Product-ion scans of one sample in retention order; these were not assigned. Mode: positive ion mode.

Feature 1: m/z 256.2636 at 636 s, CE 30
ProductMz	abundance [%]
256.2631	100
111.0444	35
61.9965	27
51.9508	26

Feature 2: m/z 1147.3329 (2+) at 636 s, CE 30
ProductMz	abundance [%]
1449.3804	11
1105.5752	10
1033.7693	10
927.4753	10
793.5464	13
792.5564	16
772.2137	10
755.7841	11
733.4742	10
609.4879	21
489.0497	9
423.4772	10
334.2014	9
184.0732	100
172.0418	10

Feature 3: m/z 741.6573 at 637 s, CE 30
ProductMz	abundance [%]
600.5074	7
338.3331	2
317.3601	2
187.0817	3
186.0774	24
185.0766	34
184.0733	100
86.0963	2

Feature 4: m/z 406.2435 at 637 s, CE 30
ProductMz	abundance [%]
386.2085	92
283.9055	89
178.7879	100
111.1743	92
92.3892	93
88.7916	92

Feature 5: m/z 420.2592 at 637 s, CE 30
ProductMz	abundance [%]
109.9668	89
107.4348	99
84.4863	100
72.9175	91
61.2573	97
54.5765	96

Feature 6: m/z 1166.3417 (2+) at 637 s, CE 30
ProductMz	abundance [%]
2082.8911	12
1309.1582	12
792.5573	34
770.5656	12
733.4861	15
502.3287	22
490.3294	11
470.9109	10
188.1313	9
184.0731	100

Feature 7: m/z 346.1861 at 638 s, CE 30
ProductMz	abundance [%]
218.0224	100
164.0145	90
83.0852	80
52.9605	82

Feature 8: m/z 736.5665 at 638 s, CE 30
ProductMz	abundance [%]
187.0818	4
186.0775	12
185.8213	2
185.0763	11
184.0731	100
184.0524	5
148.9152	2
86.0963	4

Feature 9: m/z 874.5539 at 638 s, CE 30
ProductMz	abundance [%]
825.7034	32
822.2453	30
792.5502	73
733.4785	60
609.4868	100
184.0738	64
146.9821	86
109.9346	27
101.0596	27

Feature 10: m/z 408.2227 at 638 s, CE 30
ProductMz	abundance [%]
129.9577	100
107.2190	85
96.6011	89
71.8163	87
67.5176	89
61.9095	90
56.5465	93

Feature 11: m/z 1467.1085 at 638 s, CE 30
ProductMz	abundance [%]
734.5631	5
733.5629	5
572.7405	4
315.2352	4
186.0774	7
185.0768	12
184.0732	100

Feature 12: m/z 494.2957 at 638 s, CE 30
ProductMz	abundance [%]
441.6975	93
405.0943	100
111.9663	88
58.9370	92

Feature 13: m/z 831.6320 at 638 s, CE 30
ProductMz	abundance [%]
648.5071	52
647.5001	26
465.5603	16
444.0808	14
396.0146	15
184.0729	100
159.9214	19
146.9823	63

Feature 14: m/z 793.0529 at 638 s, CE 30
ProductMz	abundance [%]
734.4811	13
733.4781	26
610.6141	1
610.4879	28
609.4850	66
588.5061	9
587.5034	24
490.3274	1
465.2354	3
453.2377	2
263.2352	1
184.0730	11
149.1327	1
147.9850	1
146.9816	100
135.1167	2
121.1010	2
109.1010	2
107.0852	1
95.0854	4
86.0963	25

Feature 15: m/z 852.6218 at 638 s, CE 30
ProductMz	abundance [%]
794.5778	6
565.6985	4
356.1598	4
185.0742	4
184.0731	100
104.9321	4

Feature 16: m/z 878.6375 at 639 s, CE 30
ProductMz	abundance [%]
820.5756	5
327.3030	5
250.7762	5
185.0776	5
184.0731	100
142.1835	5

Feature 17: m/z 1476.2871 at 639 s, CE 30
ProductMz	abundance [%]
1091.7186	2
738.6418	2
603.5038	2
184.0731	100

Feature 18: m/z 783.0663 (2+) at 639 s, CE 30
ProductMz	abundance [%]
185.0764	5
184.0732	100

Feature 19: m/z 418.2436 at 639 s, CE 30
ProductMz	abundance [%]
278.4503	82
228.2986	95
192.4037	78
140.7309	88
135.0766	85
106.1630	87
88.1121	97
77.8902	100

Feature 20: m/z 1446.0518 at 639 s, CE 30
ProductMz	abundance [%]
784.3177	8
765.4693	8
732.5680	9
617.6284	8
390.3036	8
184.0735	100

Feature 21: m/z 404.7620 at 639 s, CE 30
ProductMz	abundance [%]
195.5133	95
166.2857	82
162.3273	95
90.6509	100
59.0005	87

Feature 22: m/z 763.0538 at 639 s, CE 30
ProductMz	abundance [%]
703.5616	38
579.5695	35
578.5678	12
527.4089	7
185.0783	8
184.0732	100
146.9819	24
92.1075	6
86.0962	13

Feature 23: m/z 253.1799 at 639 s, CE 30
ProductMz	abundance [%]
193.3967	92
99.3416	100

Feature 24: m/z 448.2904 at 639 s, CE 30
ProductMz	abundance [%]
406.2449	86
394.3518	81
322.8118	76
267.1430	79
233.1868	82
198.1605	83
88.1119	100

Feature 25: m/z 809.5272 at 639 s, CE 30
ProductMz	abundance [%]
185.0765	10
184.0732	100
124.9996	2
86.0962	4

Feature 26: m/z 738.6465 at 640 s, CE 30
ProductMz	abundance [%]
185.0765	1
184.0733	100
124.9995	1
86.0962	2

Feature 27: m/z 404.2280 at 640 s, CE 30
ProductMz	abundance [%]
363.4233	72
319.1939	75
220.0783	67
88.1121	100

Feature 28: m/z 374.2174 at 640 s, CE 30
ProductMz	abundance [%]
216.3337	87
149.9453	90
124.0643	87
118.9014	92
84.8276	100
54.1423	100
51.1416	99

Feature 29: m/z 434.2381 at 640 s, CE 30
ProductMz	abundance [%]
163.8295	84
123.1407	90
121.7826	91
80.3460	96
73.1987	81
60.1497	100
58.7192	83

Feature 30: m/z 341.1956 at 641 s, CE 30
ProductMz	abundance [%]
313.9069	94
206.1295	91
201.0147	79
199.3211	100
95.8153	77
83.7068	93
63.6286	81

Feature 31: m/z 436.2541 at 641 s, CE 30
ProductMz	abundance [%]
385.7427	33
256.7588	31
232.8063	30
152.1330	31
149.0232	100

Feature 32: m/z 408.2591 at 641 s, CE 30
ProductMz	abundance [%]
170.6628	84
101.1204	88
62.3960	100

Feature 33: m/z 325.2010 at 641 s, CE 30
ProductMz	abundance [%]
145.9748	73
123.0795	89
121.1020	100
97.1909	81
95.4659	74

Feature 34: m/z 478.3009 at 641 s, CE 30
ProductMz	abundance [%]
455.7799	48
300.0313	41
269.8744	47
175.9914	44
88.1119	100
66.0486	41

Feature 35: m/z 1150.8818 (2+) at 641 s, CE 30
ProductMz	abundance [%]
1131.7850	29
621.2605	28
577.5712	29
389.2842	32
184.0733	100

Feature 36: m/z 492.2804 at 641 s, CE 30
ProductMz	abundance [%]
344.8330	100
164.6802	77
102.1279	85
71.1404	89
54.9108	95

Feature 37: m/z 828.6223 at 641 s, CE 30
ProductMz	abundance [%]
770.5720	8
184.0733	100
125.0006	1

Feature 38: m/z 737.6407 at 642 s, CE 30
ProductMz	abundance [%]
184.0733	100
124.9996	2
86.0963	3

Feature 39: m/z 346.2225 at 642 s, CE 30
ProductMz	abundance [%]
129.6951	98
88.1118	100
80.3506	96
75.8201	90

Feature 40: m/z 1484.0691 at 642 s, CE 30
ProductMz	abundance [%]
1445.5585	2
770.5670	10
587.4814	2
299.8039	2
253.3120	2
217.0649	2
189.1301	2
184.0732	100

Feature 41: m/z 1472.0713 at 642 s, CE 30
ProductMz	abundance [%]
1447.8722	2
770.5673	5
754.2357	2
733.5612	2
732.5601	3
252.0038	2
185.0765	5
184.0732	100

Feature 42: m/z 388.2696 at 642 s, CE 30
ProductMz	abundance [%]
294.0033	35
284.2498	31
96.6570	35
88.1122	100
69.1352	31
68.1555	31
53.3860	30

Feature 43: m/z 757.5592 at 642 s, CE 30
ProductMz	abundance [%]
588.5079	3
184.0733	100
125.0000	2
86.0964	3

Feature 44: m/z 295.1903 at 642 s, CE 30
ProductMz	abundance [%]
228.7867	92
125.2559	81
123.0807	100
82.7960	92
77.0343	90
71.4388	69

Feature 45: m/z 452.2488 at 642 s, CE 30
ProductMz	abundance [%]
369.6362	85
258.0630	82
228.6116	94
220.2275	77
171.2894	84
115.1721	93
114.0221	82
102.1810	100
63.6132	81
50.3757	75

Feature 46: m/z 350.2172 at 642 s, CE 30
ProductMz	abundance [%]
346.5016	85
253.0653	100
124.6435	81
95.3768	89
95.2160	77
83.2829	75
77.2197	83

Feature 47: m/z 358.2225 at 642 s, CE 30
ProductMz	abundance [%]
323.9142	50
322.0901	46
272.8379	56
88.1120	100

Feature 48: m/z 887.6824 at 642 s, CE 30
ProductMz	abundance [%]
341.8267	8
341.3026	7
301.0126	10
184.0729	100

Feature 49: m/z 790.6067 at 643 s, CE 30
ProductMz	abundance [%]
732.5549	6
649.5217	6
633.7733	3
408.1190	3
328.8000	3
326.2645	3
242.8861	3
184.0733	100
184.0525	5
104.1059	3
86.0962	5

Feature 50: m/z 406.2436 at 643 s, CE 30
ProductMz	abundance [%]
276.2549	100
205.8168	94
101.9372	96
68.9286	100

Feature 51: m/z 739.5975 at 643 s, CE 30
ProductMz	abundance [%]
599.5030	3
185.0766	10
184.0733	100
124.9995	1
86.0963	3

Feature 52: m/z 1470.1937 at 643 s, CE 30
ProductMz	abundance [%]
732.5381	5
677.0076	4
185.1121	4
184.0731	100

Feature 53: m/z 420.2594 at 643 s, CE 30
ProductMz	abundance [%]
417.7780	100
282.9960	86
121.0403	76
103.9260	81

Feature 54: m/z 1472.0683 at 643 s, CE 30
ProductMz	abundance [%]
1179.3776	2
770.5654	3
716.9822	3
185.0774	8
184.0731	100
184.0524	5

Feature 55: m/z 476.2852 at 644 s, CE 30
ProductMz	abundance [%]
470.9572	88
338.9246	94
234.1255	86
99.0437	100
88.0452	75

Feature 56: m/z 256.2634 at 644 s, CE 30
ProductMz	abundance [%]
256.2634	100
184.9333	13
158.8918	13
157.8941	14
111.0447	16
79.1084	18
53.9328	14
53.0476	14

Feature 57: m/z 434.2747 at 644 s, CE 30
ProductMz	abundance [%]
331.1853	64
165.8161	61
88.1114	100

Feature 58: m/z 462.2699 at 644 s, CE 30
ProductMz	abundance [%]
194.5552	73
123.0415	99
102.1268	100
93.4048	80
68.0694	80

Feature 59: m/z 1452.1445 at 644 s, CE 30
ProductMz	abundance [%]
1449.7512	15
1286.8358	13
1168.8815	13
1078.1499	13
1036.6810	11
927.9039	11
626.4484	14
231.8520	14
184.0735	100

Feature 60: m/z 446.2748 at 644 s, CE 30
ProductMz	abundance [%]
317.1219	50
295.8220	47
197.9806	42
189.1982	51
184.0004	49
183.8725	54
88.1121	100
54.0522	53

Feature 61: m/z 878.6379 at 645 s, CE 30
ProductMz	abundance [%]
425.3953	5
184.0732	100
181.8880	5
131.3071	5
111.7386	6

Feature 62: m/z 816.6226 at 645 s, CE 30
ProductMz	abundance [%]
758.5704	6
757.4778	3
634.4950	2
633.4855	12
503.3694	2
298.9902	2
202.0487	2
184.0732	100
176.8772	2
146.9821	6
102.9318	2
86.0963	5

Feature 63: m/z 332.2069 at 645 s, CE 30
ProductMz	abundance [%]
169.0858	100
164.7523	78
154.4161	74
137.6299	69
129.5319	59
108.3559	71
56.3014	70
54.6984	64

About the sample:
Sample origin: Caenorhabditis elegans
Acquired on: Thermo Orbitrap ID-X Tribrid
Sample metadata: genotype: osm-8(dr170) ptr-23(dr180) double mutant; method: positive mode lipidomics, C18; material: whole worms (day 1 adults); time: day 1 adult; medium: NGM plates with OP50, 51 mM NaCl; chromatography: Reversed phase; Thermo Accucore Vanquish C18+ UHPLC (100 x 2.1mm, 1.5um)
Data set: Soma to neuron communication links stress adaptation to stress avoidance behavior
